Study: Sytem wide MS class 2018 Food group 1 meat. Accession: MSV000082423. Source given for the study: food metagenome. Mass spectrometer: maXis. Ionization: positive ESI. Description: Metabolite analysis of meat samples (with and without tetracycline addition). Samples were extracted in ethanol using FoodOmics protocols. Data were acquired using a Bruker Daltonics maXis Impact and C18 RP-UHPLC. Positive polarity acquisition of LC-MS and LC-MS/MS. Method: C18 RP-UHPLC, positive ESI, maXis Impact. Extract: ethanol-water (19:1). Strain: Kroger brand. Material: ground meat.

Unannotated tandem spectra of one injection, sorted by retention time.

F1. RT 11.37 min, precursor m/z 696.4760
90.9776 5
158.9637 11
200.9520 5
226.9524 17
317.8746 6
560.5028 100
561.5043 30
562.5154 5
696.4824 4

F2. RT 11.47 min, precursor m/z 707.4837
325.2119 4
639.4961 100
640.4998 49
641.5045 11

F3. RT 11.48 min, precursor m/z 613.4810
612.5389 6
613.3171 5
613.4805 100

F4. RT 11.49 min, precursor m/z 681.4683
613.4796 100
614.4863 40
615.4819 15
657.7762 5

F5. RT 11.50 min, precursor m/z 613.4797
283.2667 6
337.2740 5
611.3861 6
613.4802 100

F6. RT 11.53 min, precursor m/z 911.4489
90.9761 5
158.9645 33
226.9508 100
227.9537 7
294.9381 5
639.5002 15
640.4908 5

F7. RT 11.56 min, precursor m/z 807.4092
639.4977 100
640.5005 58
641.5040 12
805.5688 4

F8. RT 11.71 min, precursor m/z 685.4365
685.4363 100

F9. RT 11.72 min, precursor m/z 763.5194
101.0708 100
102.0784 6
158.9623 7
216.9237 7
226.9519 24
279.2664 5
317.8721 6
707.4906 8
763.5135 5

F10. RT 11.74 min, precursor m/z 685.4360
685.4360 100

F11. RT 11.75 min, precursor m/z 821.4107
200.9548 4
216.9247 4
226.9508 6
352.8973 4
685.4372 100
686.4423 48
687.4486 11
688.4323 3

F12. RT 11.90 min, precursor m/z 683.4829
615.4958 100
616.5011 40
617.5038 9

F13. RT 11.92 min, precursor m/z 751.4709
158.9633 4
615.4951 100
616.5002 53
617.5027 11

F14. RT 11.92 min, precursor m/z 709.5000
90.9754 3
200.9537 4
641.5107 100
642.5136 60
643.5196 11
705.8000 4
706.1367 9
707.4913 3

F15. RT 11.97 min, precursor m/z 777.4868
641.5143 100
642.5140 57
643.5153 12

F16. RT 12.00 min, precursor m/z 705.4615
226.9527 6
641.5110 100
642.5151 20
705.4572 33

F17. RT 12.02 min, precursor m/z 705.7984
641.5112 100
642.5134 36
643.5206 5
705.7968 33

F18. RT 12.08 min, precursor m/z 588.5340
587.4610 3
587.5485 24
588.5344 100

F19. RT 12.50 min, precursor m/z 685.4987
90.9762 5
226.9529 4
617.5128 100
618.5160 43
619.5187 12

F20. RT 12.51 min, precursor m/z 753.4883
226.9553 9
617.5121 100
618.5175 60
619.5258 11
753.4994 5

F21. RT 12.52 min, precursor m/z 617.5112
393.9673 10
540.0028 24
558.0181 17
615.5783 72
617.5113 100

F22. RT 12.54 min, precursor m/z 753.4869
90.9787 8
226.9530 11
566.8956 6
617.5117 100
618.5142 44
619.5202 5

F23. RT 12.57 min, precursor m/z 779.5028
90.9768 3
643.5270 100
644.5300 42
645.5374 12

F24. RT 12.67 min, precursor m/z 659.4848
313.2702 5
591.4944 100
592.4968 42
593.5071 11

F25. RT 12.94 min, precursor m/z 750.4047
195.9746 4
226.9523 10
317.8770 4
368.9497 4
436.9423 4
476.9388 5
616.5719 9
709.3810 100
710.3823 47
711.3853 42
712.3752 18

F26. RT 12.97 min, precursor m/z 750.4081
226.9519 6
436.9390 3
616.5629 6
617.5788 4
709.3790 100
710.3844 47
711.3796 47
712.3803 14
713.3799 4

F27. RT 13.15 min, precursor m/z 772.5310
86.0979 4
146.9810 5
158.9638 5
164.0075 6
184.0728 100
185.0753 7
194.9991 8
200.9504 5
216.9218 7
226.9516 11
361.2743 14
385.2759 17
386.2852 4
570.2555 4
770.5059 5
770.5508 4
770.5974 7
